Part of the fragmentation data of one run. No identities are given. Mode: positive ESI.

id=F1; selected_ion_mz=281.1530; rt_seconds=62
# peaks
91.0562   0.13
102.0562   0.14
108.0528   0.13
110.0730   0.14
119.0500   0.41
120.0553   0.15
129.1036   0.26
134.0734   0.13
135.0893   0.15
136.0771   1.00
155.9210   0.13
157.9529   0.13
164.1200   0.14
166.0891   0.14
185.0072   0.14
185.9168   0.19
188.0023   0.13
194.9168   0.14
198.9525   0.14
201.0239   0.14
213.0209   0.14
215.0561   0.13
228.9319   0.14
236.9138   0.14
246.0554   0.14
248.9516   0.14
260.9240   0.13
269.9248   0.20
END

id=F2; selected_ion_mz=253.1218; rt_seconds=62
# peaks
98.9775   0.12
118.0640   0.12
120.0812   1.00
121.0851   0.19
126.0577   0.12
130.9372   0.12
134.9413   0.12
136.0742   0.14
140.0000   0.12
147.0474   0.12
154.9459   0.12
163.9569   0.12
164.9242   0.13
166.9563   0.12
184.9314   0.16
186.9411   0.19
191.9469   0.18
198.9216   0.21
199.9241   0.13
200.9293   0.17
211.8200   0.14
214.0475   0.12
216.9326   0.30
230.9274   0.12
234.9538   0.39
235.9480   0.28
236.9493   0.36
248.9433   0.13
END

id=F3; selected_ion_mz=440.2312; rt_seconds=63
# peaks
127.0879   0.23
139.0925   0.23
140.0821   0.24
166.0532   0.27
173.0940   1.00
195.0891   0.22
208.1287   0.25
209.0986   0.26
215.1349   0.24
240.1479   0.43
243.0676   0.25
264.0713   0.22
266.1267   0.22
268.1457   0.28
269.1455   0.26
269.9117   0.23
275.8887   0.22
297.1653   0.31
298.9077   0.32
313.0617   0.26
326.1795   0.23
332.1698   0.23
333.8731   0.27
343.1756   0.43
359.3533   0.23
383.3819   0.23
438.1931   0.27
440.2285   0.86
END

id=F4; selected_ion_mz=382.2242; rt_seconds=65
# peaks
102.0522   0.85
102.0723   0.58
113.0728   0.65
116.0686   0.66
130.0460   0.54
158.9776   0.55
172.1095   0.54
204.1413   0.97
240.1566   0.56
243.1523   0.74
244.1299   0.57
246.1803   0.78
251.1135   1.00
262.9268   0.59
272.9052   0.59
287.0536   0.57
292.0418   0.62
295.2031   0.55
299.1141   0.59
306.8983   0.59
315.3654   0.72
318.8740   0.64
320.8994   0.88
321.3987   0.65
322.9063   0.57
331.1767   0.57
332.3947   0.56
357.8712   0.56
END

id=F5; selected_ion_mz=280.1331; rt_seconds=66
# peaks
115.0943   0.21
120.0825   0.23
125.9839   0.32
130.0891   0.32
135.9721   0.21
136.0743   1.00
143.9936   0.21
157.0637   0.21
162.9722   0.21
167.9023   0.22
175.0874   0.48
176.0858   0.23
176.9991   0.21
182.9610   0.23
183.9141   0.31
196.1107   0.31
200.0798   0.34
200.9261   0.29
201.0799   0.22
203.0210   0.29
214.0067   0.22
230.9290   0.24
236.1150   0.21
236.9500   0.22
248.9422   0.21
251.9279   0.24
255.1062   0.22
272.8953   0.32
END

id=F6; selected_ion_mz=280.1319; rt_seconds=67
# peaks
98.9735   0.41
112.8697   0.39
114.0590   0.39
120.0819   0.71
129.1076   0.48
132.0852   0.39
133.0316   0.48
136.0719   0.50
140.0118   0.45
144.0844   0.39
149.0282   0.43
159.0855   0.42
166.0943   0.42
168.1281   0.42
169.9379   0.41
171.9911   0.39
182.0617   1.00
182.1274   0.41
182.8802   0.48
182.9583   0.39
186.9505   0.48
190.0381   0.42
200.0684   0.65
200.9534   0.42
212.9245   0.42
219.0555   0.42
230.9357   0.43
263.9096   0.51
END

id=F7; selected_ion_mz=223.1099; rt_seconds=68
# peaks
54.0041   0.09
108.0569   0.10
110.0751   0.08
111.0733   0.09
115.9242   0.09
116.9341   0.15
118.9359   0.10
120.0822   1.00
121.0846   0.22
122.0919   0.16
131.0546   0.12
133.9675   0.09
134.9443   0.10
145.9297   0.09
152.9540   0.09
154.0751   0.08
154.9632   0.11
156.0303   0.09
162.9442   0.08
167.0703   0.09
170.9602   0.09
171.1699   0.11
172.9163   0.08
176.9806   0.14
178.9426   0.09
190.9143   0.09
201.9612   0.09
212.9250   0.10
END

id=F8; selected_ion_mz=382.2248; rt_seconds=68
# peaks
102.0550   0.88
115.0900   0.55
117.0575   0.60
129.1073   1.00
141.0688   0.54
141.1032   0.65
152.0618   0.99
152.0765   0.55
171.1211   0.57
176.0948   0.69
186.1227   0.60
211.1486   0.56
212.9337   0.56
279.0081   0.56
279.0480   0.63
279.1277   0.56
294.8763   0.60
298.8354   0.64
298.9077   0.58
300.2063   0.65
301.1864   0.57
306.9227   0.62
311.1970   0.60
324.0551   0.61
325.1200   0.60
330.8857   0.57
347.8867   0.56
358.9045   0.84
END

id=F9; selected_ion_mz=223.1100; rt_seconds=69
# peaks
91.0545   0.08
93.0690   0.08
97.0682   0.09
101.9500   0.12
103.0551   0.26
104.0578   0.07
113.9655   0.08
116.9330   0.13
117.9321   0.08
120.0823   1.00
121.0866   0.25
121.9973   0.08
123.0812   0.08
124.9763   0.08
125.0497   0.10
132.9375   0.09
134.9435   0.15
138.0336   0.07
138.9424   0.08
148.9747   0.11
152.9547   0.14
153.9537   0.11
158.9712   0.08
159.9653   0.08
170.9680   0.08
178.9879   0.08
181.0279   0.08
223.1065   0.08
END

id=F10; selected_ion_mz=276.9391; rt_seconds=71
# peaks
110.0710   0.68
116.0807   0.29
119.0552   0.33
120.0824   0.43
134.9442   1.00
152.9563   0.74
160.0031   0.26
160.9939   0.31
169.0958   0.30
170.9648   0.45
181.0279   0.30
181.1136   0.27
194.9150   0.51
196.0883   0.28
200.9295   0.29
200.9506   0.30
203.9153   0.28
211.8982   0.27
214.9160   0.27
215.9998   0.27
219.0584   0.28
222.9490   0.28
230.9370   0.42
234.9564   0.64
240.9252   0.31
256.9468   0.29
259.0790   0.28
261.0046   0.32
END

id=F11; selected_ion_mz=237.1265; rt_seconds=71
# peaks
101.9508   0.35
101.9818   0.23
103.0559   0.30
105.0719   0.23
120.0819   1.00
121.0861   0.37
124.0857   0.23
129.1059   0.34
134.9399   0.45
148.0763   0.31
149.0595   0.34
152.9579   0.35
153.0393   0.25
160.0282   0.22
160.9939   0.23
164.9267   0.21
166.0867   0.52
170.9624   0.36
172.9163   0.23
177.1051   0.21
196.9229   0.22
197.1292   0.23
200.9285   0.63
200.9534   0.24
203.9437   0.35
210.9462   0.22
218.9311   0.35
234.9583   0.22
END

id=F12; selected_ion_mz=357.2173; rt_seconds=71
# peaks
101.0714   0.16
110.0717   0.16
129.0674   0.15
129.1028   1.00
136.0649   0.28
177.0283   0.18
181.1002   0.16
183.0714   0.15
192.0268   0.16
194.0980   0.17
194.9132   0.21
201.9675   0.16
225.1713   0.16
236.9261   0.16
244.1294   0.18
245.1229   0.25
247.9776   0.16
249.9543   0.17
257.0616   0.17
258.1413   0.17
275.8556   0.16
278.8951   0.21
278.9316   0.17
290.8764   0.19
312.9138   0.18
317.2236   0.17
325.0805   0.22
334.3824   0.17
END

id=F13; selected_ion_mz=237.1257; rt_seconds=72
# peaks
110.0729   0.11
114.0186   0.12
118.9219   0.12
120.0826   1.00
129.0109   0.10
130.0369   0.12
131.0511   0.10
132.0850   0.19
134.9413   0.11
135.9651   0.10
139.0949   0.12
146.9219   0.10
148.0749   0.10
153.0713   0.12
165.9030   0.18
166.0836   0.10
166.9057   0.11
167.9229   0.10
178.9213   0.11
182.9314   0.12
183.9142   0.14
198.9367   0.21
199.1069   0.13
200.9251   0.35
201.9314   0.13
216.9433   0.11
218.9369   0.24
234.9574   0.20
END

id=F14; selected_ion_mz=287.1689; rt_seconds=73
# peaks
127.1235   0.58
129.0708   0.90
129.1037   0.97
136.0612   0.96
151.0901   0.61
163.9544   0.62
185.1371   0.69
185.9043   0.75
193.0679   0.63
194.9085   0.71
197.9460   0.59
212.9221   0.67
214.0591   0.65
214.1407   0.79
214.9336   0.70
222.1240   1.00
223.1095   0.60
226.1220   0.74
226.9112   0.86
228.1226   0.72
230.9287   0.70
234.0583   0.59
234.1040   0.64
243.0831   0.93
255.0521   0.63
256.0862   0.75
265.9893   0.77
279.1487   0.95
END

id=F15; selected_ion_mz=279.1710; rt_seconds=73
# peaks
110.0763   0.17
116.0694   0.47
129.1027   0.37
136.0763   1.00
138.0523   0.19
147.1148   0.18
160.9956   0.24
169.0328   0.18
174.0933   0.15
183.9206   0.17
185.0749   0.15
194.0925   0.15
198.9620   0.14
201.0437   0.15
213.9294   0.30
215.1385   0.15
222.9460   0.16
230.9437   0.15
230.9487   0.21
234.0187   0.16
239.0968   0.16
243.0955   0.15
244.1703   0.17
252.1490   0.16
263.1310   0.16
268.8944   0.16
271.9230   0.18
276.9773   0.15
END

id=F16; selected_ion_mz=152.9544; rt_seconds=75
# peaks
97.0741   0.28
100.9574   0.33
103.0538   0.32
108.9380   0.33
109.0793   0.29
110.9790   0.39
116.9328   1.00
118.9219   0.25
134.9432   0.56
136.1060   0.35
140.0189   0.27
151.1200   0.34
152.9522   0.90
END

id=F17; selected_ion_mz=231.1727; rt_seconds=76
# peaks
98.9755   0.65
98.9894   0.55
105.0698   0.63
112.1098   0.62
116.0691   0.61
116.9312   0.73
118.9175   0.56
123.9350   0.55
131.0169   0.76
136.0695   0.64
136.9460   0.60
140.0024   0.57
141.0124   0.64
142.9781   0.72
144.0009   0.59
144.9697   0.61
146.0091   0.61
155.9235   0.60
162.0107   0.63
168.9302   0.64
169.1398   0.71
170.9681   0.70
182.9384   1.00
185.0234   0.56
185.1101   0.79
194.9144   0.65
196.9030   0.67
212.9197   0.89
END

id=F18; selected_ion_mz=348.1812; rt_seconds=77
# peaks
110.0730   0.70
112.0550   0.52
116.0035   0.37
131.0853   0.37
132.1007   0.40
144.0678   1.00
185.9179   0.46
186.0237   0.45
197.1292   0.40
199.0789   0.39
209.0284   0.44
212.9234   0.43
213.9398   0.40
214.9365   0.52
223.9486   0.55
241.0364   0.42
242.1067   0.41
259.0470   0.49
260.8568   0.39
260.9178   0.39
284.1141   0.44
288.9415   0.38
290.9036   0.45
293.8915   0.39
297.8900   0.72
298.8939   0.42
305.8811   0.39
324.9370   0.46
END

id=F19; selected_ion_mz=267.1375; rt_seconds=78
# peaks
97.9889   0.12
103.0550   0.13
114.0909   0.11
116.9292   0.21
118.9219   0.12
120.0811   1.00
120.1033   0.11
129.1036   0.17
130.0862   0.20
135.0963   0.14
147.0691   0.15
152.9531   0.20
158.1005   0.12
159.1156   0.12
160.1164   0.12
170.9330   0.11
179.9504   0.13
191.1205   0.13
194.0842   0.12
198.9357   0.17
199.9278   0.15
204.9482   0.12
231.9136   0.12
239.9377   0.13
248.9484   0.12
253.1075   0.13
254.9589   0.17
262.0925   0.14
END

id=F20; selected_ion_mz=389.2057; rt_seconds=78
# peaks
95.0261   0.28
131.0716   0.29
135.0477   0.32
140.1084   0.30
141.0688   0.31
149.0253   1.00
169.1424   0.27
171.1152   0.33
174.1275   0.28
187.0729   0.40
188.0796   0.28
215.0970   0.36
215.9472   0.28
221.0926   0.33
224.0469   0.27
258.8823   0.39
262.0700   0.32
271.9131   0.28
272.1003   0.27
272.1626   0.28
285.8645   0.27
305.8650   0.28
313.0617   0.33
330.9123   0.28
346.8815   0.31
354.8933   0.45
358.8555   0.30
360.1347   0.30
END

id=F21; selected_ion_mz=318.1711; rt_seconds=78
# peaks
120.0815   0.46
141.0664   0.74
143.1179   1.00
147.1102   0.45
157.9304   0.44
173.1324   0.44
180.9583   0.44
181.0547   0.47
209.0600   0.62
225.1236   0.51
230.9291   0.50
231.1293   0.46
231.9348   0.48
247.1086   0.46
250.9464   0.47
256.1307   0.50
256.9755   0.52
267.9190   0.48
270.1439   0.50
271.1294   0.52
271.1621   0.44
276.9574   0.45
279.1144   0.49
290.1166   0.48
290.8995   0.49
297.9210   0.53
304.8969   0.48
311.0894   0.48
END

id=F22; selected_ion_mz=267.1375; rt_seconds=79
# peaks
91.9740   0.12
103.0552   0.12
115.0879   0.15
117.0928   0.11
120.0825   1.00
122.0259   0.13
130.0865   0.13
132.0806   0.11
134.9436   0.13
143.0114   0.13
146.0635   0.19
147.1161   0.11
149.0651   0.14
152.0389   0.11
152.9211   0.11
159.1106   0.13
162.9423   0.14
164.1095   0.11
166.0851   0.12
170.9597   0.13
176.1133   0.13
176.8985   0.13
191.0655   0.12
193.9372   0.13
213.9077   0.13
230.9327   0.24
231.9379   0.11
236.9458   0.14
END

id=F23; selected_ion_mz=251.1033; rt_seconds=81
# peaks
97.9909   0.46
99.9919   0.48
107.0518   0.49
123.0932   0.49
134.9390   1.00
140.9189   0.47
149.1083   0.46
162.9366   0.48
163.9637   0.87
164.9201   0.61
165.9199   0.56
169.0337   0.49
169.9181   0.48
172.9163   0.48
172.9791   0.54
173.9384   0.53
180.9583   0.52
192.9435   0.48
194.9104   0.71
196.9253   0.48
203.9153   0.47
216.9354   0.71
224.0528   0.51
230.9261   0.48
234.9456   0.49
235.9499   0.52
243.0303   0.48
245.9337   0.56
END

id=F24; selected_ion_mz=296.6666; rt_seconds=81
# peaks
104.0526   0.65
112.0403   0.45
117.0778   0.53
125.1120   0.47
129.0520   0.46
129.1019   1.00
130.0867   0.50
138.0991   0.45
147.1168   0.80
168.0312   0.50
187.0376   0.57
187.1301   0.47
208.1201   0.53
208.9420   0.47
226.1639   0.48
231.1263   0.52
233.8969   0.47
234.9299   0.53
242.9063   0.47
244.1777   0.55
253.0957   0.46
257.2499   0.83
268.3347   0.49
269.0851   0.50
275.2147   0.47
278.1613   0.45
278.9098   0.61
283.1789   0.61
END

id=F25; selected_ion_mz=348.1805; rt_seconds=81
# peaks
102.0140   0.63
119.0543   0.58
126.0565   1.00
127.0921   0.64
144.0660   0.74
145.0703   0.60
149.0354   0.70
158.9299   0.52
174.0277   0.52
176.9038   0.68
198.1001   0.82
214.0387   0.51
242.9001   0.78
243.8719   0.63
244.0528   0.56
251.0410   0.60
252.0353   0.65
253.9092   0.55
267.0551   0.53
269.9246   0.59
285.0306   0.56
290.9002   1.00
297.8832   0.52
300.2063   0.61
301.0966   0.59
301.9052   0.59
308.9203   0.56
310.9051   0.63
END

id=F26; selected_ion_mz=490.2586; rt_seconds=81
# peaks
101.0714   0.41
112.0908   0.29
174.0944   0.23
186.0834   0.24
188.0700   0.41
197.1302   0.64
213.0889   0.39
215.1436   0.60
218.1609   0.26
223.1333   0.24
226.1462   0.27
230.1176   1.00
231.1015   0.39
249.0709   0.24
258.1157   0.26
280.0462   0.25
321.0455   0.24
334.0913   0.29
339.0312   0.28
342.1311   0.28
358.8932   0.32
365.1830   0.24
368.1708   0.27
370.7951   0.26
374.2906   0.38
376.9096   0.31
396.6781   0.26
450.9283   0.25
END

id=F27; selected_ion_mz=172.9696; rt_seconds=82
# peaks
91.9359   0.25
96.9976   0.21
97.9919   0.24
106.9674   0.28
109.0730   0.28
113.9676   0.27
114.0399   0.28
115.9735   0.42
121.0036   0.23
121.9929   0.27
130.0642   0.33
130.9828   0.22
132.0062   0.51
133.9799   0.30
134.9434   0.89
136.9532   0.37
138.9516   0.46
142.9842   0.30
143.0761   0.25
144.0816   0.28
145.0799   0.26
150.0183   0.27
152.9556   0.76
154.9583   0.25
156.9643   1.00
165.2080   0.32
166.9597   0.25
170.9721   0.27
END

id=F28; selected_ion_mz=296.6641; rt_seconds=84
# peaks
104.0549   0.32
120.0836   0.33
129.0810   0.32
129.1047   0.80
130.0865   0.98
134.9427   0.42
147.0426   0.32
147.1143   1.00
169.1376   0.33
173.1277   0.33
192.0820   0.37
201.1143   0.33
202.1301   0.42
213.1255   0.48
213.9194   0.34
233.0910   0.52
234.9086   0.34
236.1731   0.33
241.1353   0.33
246.0859   0.34
246.2334   0.34
251.9038   0.36
260.0923   0.43
260.1501   0.32
270.1439   0.51
274.9269   0.34
278.1518   0.45
281.9344   0.32
END

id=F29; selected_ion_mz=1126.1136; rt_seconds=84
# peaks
143.0685   0.05
146.0622   0.05
147.0651   0.19
170.0599   0.07
188.0736   0.41
189.0777   0.08
203.0527   0.17
204.1427   0.05
205.0308   0.04
205.1001   1.00
205.2617   0.04
206.1035   0.17
207.8245   0.03
366.1534   0.04
475.1916   0.07
568.3416   0.05
595.2945   0.04
790.7280   0.07
830.8465   0.04
882.2546   0.06
894.0872   0.05
922.0276   0.12
922.1299   0.04
923.0051   0.05
944.0050   0.14
945.0363   0.04
959.2712   0.06
961.2693   0.05
END

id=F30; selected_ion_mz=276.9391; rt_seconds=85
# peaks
113.0051   0.41
116.0693   0.39
116.9322   1.00
129.1061   0.34
131.0706   0.34
132.0509   0.42
134.9440   0.69
136.0814   0.44
139.0151   0.37
140.1060   0.34
151.0858   0.36
152.9549   0.61
154.0528   0.37
157.8979   0.37
164.0410   0.34
170.9680   0.36
176.9462   0.66
180.0278   0.38
182.9341   0.37
194.9085   0.94
198.9597   0.36
200.9478   0.38
206.8788   0.37
206.9875   0.37
228.9198   0.80
233.8969   0.37
234.9177   0.38
248.9441   0.69
END

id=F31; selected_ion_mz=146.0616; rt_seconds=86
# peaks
88.9511   0.54
89.0409   0.47
91.0552   0.51
92.0638   0.97
97.9591   0.84
106.0062   0.52
114.9534   0.12
115.0516   0.50
115.9679   0.86
116.9307   1.00
117.0547   0.93
117.9342   0.32
118.0640   0.53
118.9284   0.44
120.9423   0.40
124.9781   0.61
133.9802   0.50
134.9413   0.32
134.9575   0.40
135.9446   0.42
136.9764   0.59
138.9532   0.99
140.9459   0.18
142.0704   0.24
142.8781   0.21
142.9881   0.61
143.0637   0.44
144.0438   0.46
END

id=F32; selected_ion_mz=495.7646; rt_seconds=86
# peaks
127.0881   0.35
146.0620   0.32
155.0838   0.67
240.9190   0.35
252.1356   0.38
257.1382   0.32
280.0762   0.36
297.1160   0.31
320.9029   0.32
325.7124   0.36
352.1575   0.34
361.6735   0.31
378.8788   0.32
390.8373   0.37
391.9791   0.36
395.3434   0.32
404.3371   0.34
414.3550   0.32
418.7165   0.34
418.7408   1.00
419.2257   0.46
421.8386   0.55
422.1166   0.32
438.6682   0.34
438.9058   0.38
444.7079   0.31
453.1270   0.34
467.7718   0.36
END

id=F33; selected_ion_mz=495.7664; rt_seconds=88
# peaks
155.0872   0.89
169.0777   0.56
224.1362   0.45
252.1328   0.52
275.1421   0.49
289.1513   0.61
301.1484   0.44
328.0188   0.49
330.8435   0.54
348.2172   0.56
355.2266   0.51
356.8489   0.58
358.3769   0.48
362.8781   0.47
370.1822   0.54
381.8403   0.45
398.3526   0.49
402.1111   0.59
418.7325   0.60
419.2253   1.00
426.0347   0.59
429.1624   0.51
429.3891   0.58
432.1484   0.53
436.1500   0.55
458.8659   0.54
462.5566   0.50
487.7551   0.46
END

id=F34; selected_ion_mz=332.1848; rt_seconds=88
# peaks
110.0709   0.25
110.0960   0.28
127.0863   0.31
128.0362   0.26
128.0647   0.35
129.1126   0.26
142.0873   1.00
170.0852   0.40
177.0574   0.38
178.0094   0.25
187.1120   0.57
188.0706   0.56
196.9253   0.28
206.0980   0.30
212.0866   0.30
223.0441   0.29
242.9311   0.27
250.8834   0.27
250.9149   0.30
250.9969   0.29
256.9436   0.31
263.8805   0.26
269.9280   0.55
274.9031   0.26
292.0963   0.31
293.8676   0.28
297.9038   0.34
312.9350   0.33
END

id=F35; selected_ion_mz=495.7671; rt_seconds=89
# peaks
127.0867   0.59
155.0817   1.00
234.0553   0.59
357.8459   0.57
369.8759   0.50
375.1556   0.80
375.3580   0.62
378.4025   0.49
383.8341   0.49
389.4104   0.68
391.4041   0.63
395.8936   0.54
396.8723   0.52
403.8570   0.63
409.1792   0.57
410.2090   0.57
417.8057   0.49
418.8355   0.90
419.2292   0.49
430.9040   0.51
431.9870   0.55
449.7585   0.64
455.3215   0.65
464.2103   0.78
466.0603   0.60
468.6848   0.57
474.9010   0.56
493.2736   0.59
END

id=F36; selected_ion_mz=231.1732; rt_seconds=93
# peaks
97.9929   0.93
111.9855   0.43
116.9323   0.48
118.0683   0.43
128.9408   0.44
130.9122   0.54
133.9698   0.45
134.9436   0.43
134.9793   0.54
142.9876   0.48
143.0138   0.46
143.9984   0.42
155.9210   0.52
158.9324   0.46
158.9651   0.40
168.9264   1.00
176.1133   0.41
176.9394   0.45
182.8964   0.52
184.9558   0.51
186.8335   0.41
191.9358   0.70
194.9057   0.87
198.9188   0.40
202.9388   0.49
208.9363   0.43
212.9250   0.47
221.9279   0.43
END

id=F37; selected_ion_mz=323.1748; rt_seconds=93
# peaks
110.0709   0.33
113.0732   0.34
118.9588   0.28
120.0813   1.00
121.0852   0.33
129.1030   0.28
140.0047   0.28
147.1126   0.57
155.0177   0.30
159.1106   0.31
167.0883   0.47
174.0933   0.30
179.0385   0.27
180.9502   0.30
181.0948   0.33
186.1242   0.28
201.1255   0.41
225.1713   0.33
231.0946   0.33
233.0516   0.31
238.0240   0.31
243.1234   0.28
248.9417   0.33
251.9563   0.28
257.9495   0.31
270.0588   0.36
272.8906   0.29
288.9043   0.38
END

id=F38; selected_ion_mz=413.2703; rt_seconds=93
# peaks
118.0445   0.32
158.0480   0.33
163.1272   0.33
214.0824   0.37
244.1766   0.35
258.0965   0.31
266.9347   0.33
273.1123   0.33
284.0705   0.33
290.8934   0.30
292.9075   0.49
294.9228   0.33
295.2066   0.30
300.1028   0.33
312.3367   0.30
315.1428   0.33
318.8580   0.47
318.9948   0.30
326.8844   0.30
339.8306   0.31
352.8741   1.00
368.8837   0.33
370.8876   0.47
386.9166   0.30
388.7705   0.33
390.8688   0.42
390.9042   0.33
411.1931   0.31
END

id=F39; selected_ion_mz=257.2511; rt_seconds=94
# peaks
109.0315   0.40
121.9687   0.39
125.8745   0.42
133.9375   0.40
133.9847   0.45
134.9429   0.74
138.0146   0.48
158.9676   0.43
159.0303   0.55
165.9047   0.46
173.9306   0.38
174.9452   0.43
174.9899   0.44
178.9240   0.42
183.9132   0.43
200.0657   0.41
200.9274   1.00
200.9506   0.51
212.9174   0.42
216.9354   0.72
218.9382   0.68
230.9418   0.52
235.0397   0.42
236.9478   0.77
237.9350   0.64
239.9438   0.52
252.9492   0.72
254.9611   0.53
END

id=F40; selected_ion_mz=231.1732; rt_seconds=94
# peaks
97.9893   0.55
100.9974   0.45
101.9517   1.00
116.0730   0.45
120.9795   0.41
121.0386   0.47
123.9483   0.46
140.0047   0.43
142.0776   0.45
142.9864   0.48
158.9285   0.53
160.9106   0.48
162.0056   0.41
164.9760   0.52
168.9315   0.48
168.9587   0.63
178.9320   0.64
182.9341   0.41
183.1010   0.53
190.9225   0.57
192.0351   0.41
194.9104   0.86
200.9506   0.50
201.9534   0.46
209.9559   0.45
210.9520   0.54
214.9566   0.43
221.9220   0.48
END

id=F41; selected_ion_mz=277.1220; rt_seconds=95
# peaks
116.9335   0.39
119.0479   0.15
120.0812   0.33
130.0733   0.18
131.1081   0.15
134.0567   0.16
134.9428   1.00
135.8932   0.15
135.9412   0.27
152.9529   0.28
162.9366   0.16
163.0255   0.15
170.0132   0.18
170.9652   0.48
180.9520   0.16
186.0074   0.15
186.9070   0.31
187.1029   0.16
187.9205   0.22
201.9072   0.16
216.9442   0.29
230.9340   0.16
231.9283   0.16
232.9331   0.16
235.2625   0.18
239.9341   0.33
248.9422   0.15
248.9736   0.16
END

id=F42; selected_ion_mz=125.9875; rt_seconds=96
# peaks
104.9454   0.94
106.9632   0.96
116.9290   1.00
118.9327   0.65
120.9248   0.89
120.9423   0.96
122.9333   0.63
END

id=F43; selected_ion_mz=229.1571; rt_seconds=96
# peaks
97.0211   0.43
101.9524   0.88
104.9536   0.38
106.0636   0.43
110.0720   0.37
116.0704   1.00
116.9360   0.44
118.9426   0.68
124.9674   0.42
134.9426   0.45
136.9182   0.45
139.0890   0.45
146.9171   0.37
149.9845   0.44
157.0189   0.49
158.9715   0.43
168.9250   0.45
170.9200   0.45
174.9478   0.48
175.9232   0.46
183.9419   0.50
188.9723   0.42
191.9444   0.52
192.0260   0.47
194.9090   0.45
195.0002   0.44
200.9545   0.39
209.9617   0.38
END

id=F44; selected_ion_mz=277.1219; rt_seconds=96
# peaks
115.1007   0.40
116.0721   0.40
120.0827   0.66
134.9427   1.00
135.9396   0.40
136.0796   0.55
152.9529   0.67
153.0294   0.45
161.1329   0.46
162.9874   0.49
165.1031   0.38
176.9436   0.43
182.9664   0.43
183.9108   0.41
185.9314   0.43
186.0889   0.40
194.9093   0.51
198.9364   0.69
199.9248   0.40
205.0622   0.45
212.9162   0.60
213.9298   0.40
214.8840   0.45
216.9444   0.41
220.9358   0.42
221.9250   0.49
239.9315   0.42
260.8953   0.40
END

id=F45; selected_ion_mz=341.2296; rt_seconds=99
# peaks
110.0726   1.00
134.9459   0.18
187.0811   0.21
203.0267   0.18
211.1168   0.17
218.1286   0.20
232.9452   0.33
235.1557   0.18
239.0599   0.18
252.8891   0.18
253.0505   0.18
254.1852   0.17
257.9514   0.19
259.1431   0.17
261.0722   0.17
261.9282   0.18
263.1850   0.29
264.9048   0.19
278.9107   0.22
279.9064   0.22
284.6899   0.18
290.9116   0.19
291.9024   0.25
292.9012   0.25
296.9085   0.18
310.8788   0.18
332.7177   0.18
333.2152   0.19
END

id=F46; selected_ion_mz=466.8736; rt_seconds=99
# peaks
144.0677   0.25
147.1198   0.27
216.0876   0.24
299.8994   0.25
309.3577   0.28
313.2061   0.25
332.1480   0.28
348.9864   0.25
352.8757   0.40
358.9950   0.31
370.8868   1.00
371.8867   0.26
388.0959   0.29
388.8924   0.66
389.0217   0.27
390.8875   0.27
391.4671   0.26
391.7940   0.27
391.8795   0.27
396.3492   0.37
402.8418   0.26
410.8832   0.27
412.8170   0.26
425.8498   0.33
427.3049   0.25
436.1791   0.28
444.6845   0.28
458.6841   0.26
END

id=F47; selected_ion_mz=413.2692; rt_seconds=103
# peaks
120.0815   0.46
142.0799   0.50
154.0652   0.45
178.0845   0.47
187.0294   0.56
189.0106   0.47
211.1197   0.50
253.0315   0.47
256.8862   0.53
266.2621   0.52
270.0752   0.47
275.9052   0.77
285.0306   0.48
292.9126   0.70
310.9154   0.45
311.0753   0.55
314.8675   0.47
316.8527   0.70
332.8672   0.73
334.8652   0.76
335.8652   0.45
352.8577   0.50
352.8936   0.65
356.8677   0.45
368.8985   0.48
370.8907   1.00
380.0962   0.50
380.8493   0.49
END

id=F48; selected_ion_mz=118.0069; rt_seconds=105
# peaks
89.9695   0.88
97.9998   1.00
112.9776   0.62
END

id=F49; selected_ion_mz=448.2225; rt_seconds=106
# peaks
127.0886   0.92
147.0786   0.56
244.0899   0.79
244.1328   0.77
252.8986   0.67
259.1591   0.62
270.9230   0.62
272.1134   0.56
305.0498   0.59
313.1040   0.62
313.7417   0.55
315.1357   0.55
318.8278   0.60
322.8954   0.58
323.0635   0.70
330.2221   0.78
330.7784   0.66
330.8725   0.63
351.8364   0.59
352.9945   0.68
375.6935   0.63
380.2054   0.73
381.1601   0.58
387.0536   0.56
404.9937   0.59
406.7017   0.56
408.2926   0.58
423.1968   1.00
END

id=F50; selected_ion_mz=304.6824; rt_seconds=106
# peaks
115.0858   0.21
120.0833   0.30
129.1013   0.41
136.0812   0.22
149.0282   0.22
171.1335   0.30
197.1656   0.22
215.9180   0.21
217.0893   0.22
224.8958   0.22
225.0489   0.25
227.0657   0.24
228.8837   0.21
230.9448   0.24
231.9127   0.24
234.7530   0.28
234.9357   0.22
241.1106   0.24
245.8974   0.28
248.9495   0.21
259.0758   0.22
263.9045   1.00
264.9054   0.28
277.0999   0.28
280.9373   0.37
284.1644   0.22
299.2243   0.22
300.1373   0.23
END

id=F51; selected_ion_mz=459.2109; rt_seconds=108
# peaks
127.0866   1.00
132.0966   0.33
155.0853   0.64
198.0945   0.34
262.0667   0.34
276.1201   0.47
304.8447   0.33
312.1469   0.34
316.1929   0.33
317.6810   0.35
324.9048   0.32
325.0877   0.32
341.0497   0.36
350.1175   0.39
356.3603   0.33
364.9359   0.43
365.7042   0.46
376.3419   0.42
380.8376   0.32
391.8098   0.38
395.8382   0.36
397.8364   0.34
400.8510   0.33
410.8461   0.34
412.1986   0.45
416.1801   0.33
429.6747   0.50
431.1602   0.38
END

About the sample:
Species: Homo sapiens
MS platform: maXis
Run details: clinical group: cystic fibrosis; material: sputum; method: Bruker maXis qTOF, positive mode, LC-MS/MS; extract: ethyl acetate then methanol
Project: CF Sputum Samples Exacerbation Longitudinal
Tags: cystic fibrosis, sputum
